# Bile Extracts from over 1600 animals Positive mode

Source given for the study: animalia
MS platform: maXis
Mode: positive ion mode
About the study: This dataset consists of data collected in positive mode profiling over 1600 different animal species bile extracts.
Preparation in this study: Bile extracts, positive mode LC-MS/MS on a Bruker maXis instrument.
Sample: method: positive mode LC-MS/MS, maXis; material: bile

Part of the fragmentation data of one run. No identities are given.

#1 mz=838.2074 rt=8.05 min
<mz>184.0741 146.9839 226.9532 782.5409 723.4883 208.0043 357.0615 486.2644 283.0337 329.2440 147.9820 362.9372 240.0838 431.0614 186.0831 656.5390 430.9145 599.4843 185.0400 361.0028 635.4981 762.5344 198.9446 835.4912</mz>
<rel_int>100 22 14 12 11 9 9 9 9 9 7 7 6 6 6 6 5 5 5 5 5 5 5 5</rel_int>

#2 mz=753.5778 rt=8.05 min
<mz>184.0726 146.9804 694.5251 570.5210 571.5299 695.5022 697.4730 753.5762 572.5146 573.4794 551.5018 146.9514 164.9942 147.9881 185.0761 613.5568</mz>
<rel_int>100 26 23 16 10 8 6 6 6 5 5 5 5 4 4 4</rel_int>

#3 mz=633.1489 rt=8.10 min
<mz>633.1514 226.9523 184.0764 300.0590 285.9833 227.0369 373.0762 224.0610 227.9489 356.0715 357.0671</mz>
<rel_int>100 4 2 2 2 2 2 2 2 2 2</rel_int>

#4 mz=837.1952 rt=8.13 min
<mz>184.0714 837.2006 208.0009 146.9829 355.0734 226.9494 357.0608 301.0598 285.0166 299.0426 294.9221 299.0675 300.0608 227.0358 185.0624 239.0800 167.0734 165.0009 362.9089 188.0056 356.0693 172.9456 599.4956 651.5096 281.0318 360.0471 650.5306 782.5648</mz>
<rel_int>100 62 14 14 11 11 11 10 10 8 8 8 8 7 7 7 7 6 6 6 6 6 6 6 6 6 6 6</rel_int>

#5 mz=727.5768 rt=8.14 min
<mz>184.0724 542.4856 146.9760 543.4853 668.4795 668.5044 667.4894 545.5170 666.4649 727.5740 725.5609 544.4730 572.5710 543.4453 573.5714 669.5046</mz>
<rel_int>100 14 10 10 9 9 9 7 7 6 6 6 5 5 4 4</rel_int>

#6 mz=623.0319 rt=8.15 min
<mz>540.0043 623.0341 477.9920 558.0170 455.9886 393.9706 475.9859 331.9494 415.9669 541.0117 287.9483 289.9403 291.9417 540.9786 457.9819 354.9423 413.9822 349.9649 411.9597 269.9415 373.9679 478.9765 311.9518 353.9628 395.9599 559.0170 267.9407 292.9138</mz>
<rel_int>100 90 54 31 26 25 22 19 17 13 12 10 8 8 8 7 7 7 7 7 7 7 6 6 5 5 5 5</rel_int>

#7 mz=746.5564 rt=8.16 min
<mz>184.0731 605.5482 603.5337 464.2867 606.5604 604.5106 606.5296 200.9547 308.2953 607.5580 265.2498</mz>
<rel_int>100 16 12 8 8 8 7 6 6 5 5</rel_int>

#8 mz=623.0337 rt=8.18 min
<mz>623.0316 540.0069 558.0141 475.9914 477.9917 393.9748 455.9858 415.9727 413.9743 331.9476 351.9663 309.9549 125.9878 287.9474 289.9405 416.9716 541.0015 352.9449 559.0402 478.9727 457.9711 269.9343 288.9157 311.9481 329.9647 290.9215 354.9389 353.9601</mz>
<rel_int>100 81 45 33 33 22 22 18 18 15 14 11 9 9 8 8 8 7 7 7 7 7 6 6 6 5 5 5</rel_int>

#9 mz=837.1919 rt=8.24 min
<mz>837.1964 184.0711 226.9513 146.9827 355.0764 299.0560 779.6224 341.3048 225.0344 185.0554 650.5107 207.9951 357.0559 301.0530 239.0921 782.4279 429.0919 465.2150 358.0863 284.9989 146.9663 654.6235 167.0514 415.0348 362.8889 467.2423 417.0418 496.3193</mz>
<rel_int>100 56 28 21 19 12 10 9 9 8 8 8 8 8 8 7 7 7 6 6 6 6 6 6 6 5 5 5</rel_int>

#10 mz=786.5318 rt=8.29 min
<mz>184.0736 486.2609 148.0049 487.2562 185.0768 504.2835</mz>
<rel_int>100 24 17 6 6 5</rel_int>

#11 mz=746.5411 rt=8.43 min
<mz>184.0722 201.1664 200.9534 464.2787 605.5400 606.5584 339.2657 226.9491 126.0193 310.3157 321.2556 465.2835 603.5291 604.5483 133.0844 208.0649 336.9372 340.2880 341.3070 257.2038 288.1286 382.2066 268.2658 342.1777 215.1746 368.1917 216.1712 250.1160</mz>
<rel_int>100 21 18 18 18 14 11 11 10 10 9 8 8 7 7 7 6 6 6 5 5 5 4 4 4 4 4 4</rel_int>

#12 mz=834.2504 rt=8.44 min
<mz>184.0737 355.0670 239.0936 299.0583 225.0430 356.0747 146.9804 650.5188 357.0677 360.0282 773.5107 300.0615 359.0300 649.5207 415.0347 207.9972 301.0594 167.0529 226.9527 429.0842 241.0832 832.5917 419.0013 240.0959 355.0161 503.0998 505.1166 374.0816</mz>
<rel_int>100 41 36 27 16 16 15 13 12 12 12 11 11 11 10 9 9 9 9 9 9 9 8 7 7 7 7 7</rel_int>

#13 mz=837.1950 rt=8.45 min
<mz>184.0727 837.1982 239.0939 226.9514 359.0250 356.0732 225.0488 357.0669 146.9778 167.0527 185.0757 299.0623 168.0518 650.5224 355.0512 544.2705 147.9881 654.6025 360.0240 599.4832 362.9290 285.0077 782.5150 281.0525 545.2837</mz>
<rel_int>100 63 16 12 10 10 9 9 9 8 8 8 7 6 5 5 5 5 5 5 5 5 5 4 4</rel_int>

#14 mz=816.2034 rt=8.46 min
<mz>184.0711 239.0934 167.0572 355.0591 299.0533 185.0713 359.0240 415.0373 184.0280 303.0170 285.0158 225.0429 284.9985 300.0560 240.0943</mz>
<rel_int>100 11 11 11 9 8 6 6 5 5 5 4 4 4 4</rel_int>

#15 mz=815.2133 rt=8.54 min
<mz>184.0723 185.0757 355.0592 299.0627 167.0576 240.0896 356.0659 239.0966</mz>
<rel_int>100 15 11 10 7 5 5 5</rel_int>

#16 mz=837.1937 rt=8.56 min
<mz>184.0724 837.1991 357.0667 239.0942 226.9507 356.0671 146.9796 544.2747 299.0538 225.0498 241.0971 185.0703 300.0621 355.0709 358.0664 221.0852 834.6044</mz>
<rel_int>100 46 13 12 10 9 8 8 7 6 6 6 5 5 5 4 4</rel_int>

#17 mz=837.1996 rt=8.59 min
<mz>184.0722 837.1975 355.0695 357.0543 239.0939 544.2469 146.9780 359.0275 149.0467 225.0359 240.0947 299.0535 361.0247 356.0721 373.0884 300.0521 226.9503</mz>
<rel_int>100 64 12 10 10 10 9 7 7 7 6 6 5 5 5 4 4</rel_int>

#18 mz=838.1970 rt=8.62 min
<mz>184.0712 838.1970 226.9503 185.0658 167.0570 239.0999 544.2713 356.0752 355.0705 357.0663 226.8911 299.0604 358.0606 654.6174 776.6024 782.5819 722.5351 506.3419 779.5932 300.0627 301.0343 148.0010 241.0861 545.2628 355.9944 362.9030 655.5577 208.0121</mz>
<rel_int>100 78 27 11 10 10 8 8 8 7 7 6 6 6 5 5 5 5 5 5 5 5 5 5 5 5 5 4</rel_int>

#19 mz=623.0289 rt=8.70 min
<mz>540.0053 623.0319 558.0118 477.9849 393.9705 475.9841 455.9788 415.9717 413.9799 353.9442 541.0031 269.9371 351.9549 331.9458 216.9268 559.0253 125.9930 373.9560 290.9203 287.9470 350.9604 478.9937 539.8694 352.9441 391.9801 291.9426 243.9399 289.9453</mz>
<rel_int>100 91 48 39 32 29 19 18 17 15 14 10 10 9 9 8 8 8 7 7 7 7 7 7 7 6 6 6</rel_int>

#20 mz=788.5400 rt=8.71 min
<mz>184.0724 486.2632 148.0035 185.0742 487.2697 504.2718</mz>
<rel_int>100 31 20 10 5 4</rel_int>

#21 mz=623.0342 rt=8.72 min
<mz>623.0339 540.0055 477.9899 558.0194 393.9744 475.9983 455.9859 413.9797 415.9736 541.0026 292.9234 216.9297 184.8812 226.9538 331.9520 204.9691 333.9424 478.9854 269.9304 456.9776 289.9267 227.9939 329.9527 559.0018 396.9622 248.9906 351.9627 265.9134</mz>
<rel_int>100 94 29 27 20 17 17 17 15 11 9 8 7 7 6 6 6 6 5 5 5 5 5 5 5 5 5 4</rel_int>

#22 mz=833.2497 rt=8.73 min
<mz>184.0727 355.0724 299.0643 239.0972 356.0718 359.0271 418.9911 167.0560 146.9819 226.9362 415.0351 225.0441 240.0928 200.9525 373.0710 355.0209 207.9963 649.5219 649.4931 360.0321 285.0039 185.0692 357.0645 429.0866 149.0475 223.0483 301.0571 773.5012</mz>
<rel_int>100 36 34 25 19 16 15 13 10 10 10 10 9 9 8 8 8 8 7 7 7 7 6 6 6 6 6 6</rel_int>

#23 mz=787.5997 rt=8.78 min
<mz>184.0723 486.2560 148.0032 487.2675 185.0777 184.0303</mz>
<rel_int>100 18 13 7 5 5</rel_int>

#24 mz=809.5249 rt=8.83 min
<mz>184.0713 526.2524 809.5192 146.9814 200.9459 527.2585 226.9514 625.5277 336.9223 750.5192 164.9872 749.5026 603.5381 184.8915</mz>
<rel_int>100 26 13 11 9 8 6 6 5 5 5 5 5 4</rel_int>

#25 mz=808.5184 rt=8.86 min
<mz>184.0737 808.5108 526.2487 146.9820 200.9518 226.9540 527.2644 336.9262 216.9237 135.0034 161.1334 528.2347 526.1752 749.5059 603.5010 207.9845 185.0816 294.9461 301.9024 623.5051 625.4849 625.5371 621.4814 626.5696</mz>
<rel_int>100 41 30 27 16 12 12 10 7 7 7 7 6 6 5 5 5 5 5 5 5 4 4 4</rel_int>

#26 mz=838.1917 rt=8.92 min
<mz>838.1871 184.0720 226.9518 357.0673 300.0553 362.9231 216.9132 299.0560 430.9078 584.2973 242.0804 361.0180 834.5292 355.0641 240.0929 239.0921 534.9238 227.9637 200.9522 241.0852 132.9836 266.9049 272.9726 226.0299 356.0735 357.0405 655.5126 190.9691</mz>
<rel_int>100 89 49 15 13 13 12 12 12 10 10 10 9 9 8 8 8 7 7 7 7 7 7 7 7 6 6 6</rel_int>

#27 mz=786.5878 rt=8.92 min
<mz>184.0715 148.0042 486.2596 185.0762 783.1857 487.2656 784.1849 226.9511</mz>
<rel_int>100 16 14 9 8 7 6 5</rel_int>

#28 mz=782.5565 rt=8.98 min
<mz>184.0720 146.9824 486.2708 200.9540 599.5119 226.9438 148.0043 723.4826 526.2553 158.9317 216.9174 185.0760</mz>
<rel_int>100 17 11 10 8 8 7 7 5 5 5 4</rel_int>

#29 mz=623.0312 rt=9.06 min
<mz>540.0102 623.0245 226.9477 477.9911 393.9594 311.2968 413.9735 216.9196 558.0110 351.9549 455.9892 541.0136 340.3452 477.9339 415.9731 158.9617 248.9836 416.9660 245.9392 456.9814 289.9413 475.9983 148.9369 458.0057 331.9559 309.9335 391.9822 159.1169</mz>
<rel_int>100 92 36 28 27 26 23 21 21 18 16 16 15 15 14 14 13 12 11 11 11 10 10 10 9 9 9 9</rel_int>

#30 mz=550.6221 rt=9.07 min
<mz>550.6270 240.2630 226.9276 218.9183 216.9240 135.0057 184.8866 490.5337 187.0229</mz>
<rel_int>100 9 6 5 5 5 5 5 5</rel_int>

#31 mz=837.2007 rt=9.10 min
<mz>837.1950 226.9491 357.0690 184.0688 299.0485 239.0910 360.0248 240.0976 167.0539 301.0546 355.0699 300.0562 158.9626 241.0993 200.9521 285.0005 225.0456 356.0657 227.0373 417.0301 358.0506 216.9004 430.9084 227.9491 295.1006 361.0139 416.0312 359.0258</mz>
<rel_int>100 95 32 29 22 21 19 19 17 17 16 12 12 11 10 10 9 9 8 8 8 8 7 7 7 7 7 7</rel_int>

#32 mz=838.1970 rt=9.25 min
<mz>226.9485 838.1978 357.0701 299.0589 362.9316 216.9217 239.0961 355.0541 430.9143 168.0561 184.0781 240.0901 301.0587 158.9609 206.8925 150.0435 836.6682 226.9065 200.9473 419.0374 167.0553 415.0346 225.0389 294.9245 285.0064 232.9076 241.0946 147.9805</mz>
<rel_int>100 57 22 22 19 18 14 14 13 11 11 10 10 9 9 9 9 9 9 9 8 8 8 8 8 8 7 7</rel_int>

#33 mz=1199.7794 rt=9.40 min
<mz>1199.7727 226.9548 1197.2183 1198.2046 541.1113 1197.2817 158.9657 830.8177 1195.2489 354.8974 569.3569 1197.7782 724.7700 488.8629 675.3030 422.8835</mz>
<rel_int>100 13 9 6 5 5 5 4 4 4 4 4 4 4 4 4</rel_int>

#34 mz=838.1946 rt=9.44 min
<mz>226.9483 838.1962 430.9104 362.9195 294.9375 158.9647 357.0701 430.8705 239.0885 184.0743 167.0546 216.9188 494.6666 200.9415 262.9497 420.8781 186.9933 301.0488 294.9126 358.0931 241.0892 359.0335 472.7559 240.0903 496.9199</mz>
<rel_int>100 45 19 17 12 10 9 9 8 8 7 7 5 5 5 5 5 5 5 4 4 4 4 4 4</rel_int>

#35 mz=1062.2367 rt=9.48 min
<mz>1062.2405 226.9512 1060.2747 1059.2496 158.9622 355.0636 299.0495 300.0685 420.8839 356.0661 167.0561 270.9732 447.9078 808.5801 297.0956 352.8962 429.0874 556.8383 490.8845 362.0318 498.8835 301.0469 373.0869 1023.5163 325.0498 1059.0961 790.5644 298.9067</mz>
<rel_int>100 43 28 24 23 16 10 10 10 9 8 8 8 7 7 7 7 6 6 6 6 6 6 5 5 5 5 5</rel_int>

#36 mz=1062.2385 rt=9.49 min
<mz>1062.2391 226.9522 1060.2419 1059.2561 216.9289 357.0704 356.0609 223.0591 371.0918 420.8827 422.8819 420.9110 355.0578 1059.1757 299.0698 200.9577 301.0578 362.9273 447.9903 169.0535 584.7579 429.0645 488.8669 431.0868 360.0029 395.1201 1060.1284 184.8898</mz>
<rel_int>100 30 22 16 11 11 11 10 10 9 9 8 8 6 6 6 6 6 5 5 5 5 5 5 5 5 5 5</rel_int>

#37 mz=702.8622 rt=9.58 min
<mz>226.9502 158.9653 294.9367 226.8979 362.9216 216.9282 162.0435 184.0695 567.4972</mz>
<rel_int>100 32 11 9 7 6 5 5 4</rel_int>

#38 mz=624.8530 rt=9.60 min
<mz>622.0352 216.9238 226.9517 158.9621 623.0271 540.0187 475.9894 218.9178 477.9825 558.0169 311.2874 621.8591 351.9645 340.3543 200.9434 333.9495 270.9731 341.3661 393.9682</mz>
<rel_int>100 38 30 25 21 11 10 8 8 7 7 7 7 6 6 5 5 4 4</rel_int>

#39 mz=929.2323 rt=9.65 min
<mz>929.2339 226.9459 158.9643 270.9827 420.8879 362.9278 226.9135 218.9176 135.0062 270.9574 216.9220 352.8891 430.9038 356.0389 371.1028 355.0375 227.9524 216.8997 374.0711 582.8569 357.0618 294.9432 790.5235 359.0161 284.9543 588.8308 362.8913 460.8681</mz>
<rel_int>100 40 16 12 11 11 10 10 8 6 6 6 6 6 6 5 5 5 5 5 5 5 5 5 5 5 4 4</rel_int>

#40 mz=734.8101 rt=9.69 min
<mz>226.9522 200.9524 158.9651 184.0748 158.9408 294.9297 270.9802 216.9241 226.9214 326.8878 256.9749 362.9158 132.9896 732.8296 199.0511 420.8581 369.2469 260.1016 276.9486</mz>
<rel_int>100 31 16 14 13 11 11 10 9 7 6 6 6 6 5 5 5 5 5</rel_int>

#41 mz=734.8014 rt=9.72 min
<mz>226.9512 158.9653 200.9431 184.0713 294.9378 226.8903 270.9787 135.0084 362.9234 216.9247 158.9395 324.9052 156.9811 422.8910 134.9899 232.9001 260.9471 326.8934 322.8728 218.9131 190.9267 227.9568 404.9178 185.0735 256.9215 191.1741 420.8837 520.7703</mz>
<rel_int>100 36 14 11 11 10 10 9 8 8 7 7 7 7 7 6 5 5 5 5 5 5 5 5 5 5 5 5</rel_int>

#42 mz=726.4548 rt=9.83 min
<mz>685.4332 686.4376 687.4438</mz>
<rel_int>100 43 10</rel_int>

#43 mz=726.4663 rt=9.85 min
<mz>685.4353 686.4380 687.4420</mz>
<rel_int>100 39 10</rel_int>

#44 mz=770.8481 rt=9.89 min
<mz>226.9504 158.9636 294.9356 362.9237 430.9130 158.9359</mz>
<rel_int>100 37 15 12 7 4</rel_int>

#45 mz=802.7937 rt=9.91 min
<mz>226.9486 158.9638 362.9252 270.9750 135.0021 200.9556 294.9431 226.8946 430.9187 227.9554 430.8903 395.9275 132.9827 466.2436 162.0454 686.4088 222.9681 258.9762 799.7695 142.9321 460.8596 461.1711 260.9445 491.8257</mz>
<rel_int>100 22 14 12 11 9 9 8 7 7 6 5 5 5 5 5 5 5 5 4 4 4 4 4</rel_int>

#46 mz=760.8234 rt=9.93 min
<mz>226.9536 216.9235 218.9256 184.0756 352.8929 158.9663 158.9483 218.9047 135.0027 294.9380 227.9590 430.8922 301.2191 420.8811 673.4901 472.8334 422.9679 422.8735 488.8540 340.9054</mz>
<rel_int>100 43 14 13 12 10 8 8 8 7 6 5 5 5 5 5 4 4 4 4</rel_int>

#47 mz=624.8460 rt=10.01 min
<mz>622.0244 226.9478 216.9229 218.9171 158.9618 623.0319 539.9837 393.9751 159.9711 476.0071 311.2733 477.9776 226.9015 135.0019 622.9427 200.9528 176.0660 311.2995 287.9407 349.9556 324.8515 285.9448 558.0297 455.9635 261.0923 393.9342</mz>
<rel_int>100 49 39 24 23 22 12 11 9 9 8 8 7 7 7 7 6 6 6 6 6 5 5 5 5 4</rel_int>

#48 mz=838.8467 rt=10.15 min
<mz>226.9523 362.9262 158.9567 294.9369 430.9197 227.9560 226.8968 430.8864 135.0032</mz>
<rel_int>100 26 17 16 10 7 7 5 4</rel_int>

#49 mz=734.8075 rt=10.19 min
<mz>226.9489 158.9611 200.9511 184.0740 294.9311 430.9117 134.9956 270.9722 260.9571 463.0028 256.8710 342.8931 483.2130 601.5687 324.8899 146.9808 262.9880 298.8593 667.5713 254.9464 394.8739</mz>
<rel_int>100 38 23 12 10 9 7 6 5 5 5 5 5 5 5 5 5 5 5 5 4</rel_int>

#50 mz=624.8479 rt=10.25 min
<mz>622.0289 226.9500 216.9258 540.0062 623.0280 158.9657 476.9687 373.9684 476.0001 217.9424 622.9536 477.9893 393.9674 340.3538 200.9498 558.0293 351.9554 288.9259 135.0058 557.9898 341.3577 172.9917 270.9745 229.9833 601.9990 218.9067 558.9606 270.9319</mz>
<rel_int>100 46 42 30 28 27 10 10 9 9 8 7 7 7 6 6 6 6 6 6 5 5 5 5 5 5 5 5</rel_int>

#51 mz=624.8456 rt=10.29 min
<mz>622.0308 226.9511 216.9220 623.0141 540.0120 158.9665 269.9322 218.9181 340.3415 621.8762 274.9500 311.2905 176.0404 477.9837 622.9636 559.0185 331.9583 341.3574 475.9807 232.9313 457.9163</mz>
<rel_int>100 43 21 16 15 15 8 8 7 6 6 5 5 5 5 5 5 4 4 4 4</rel_int>
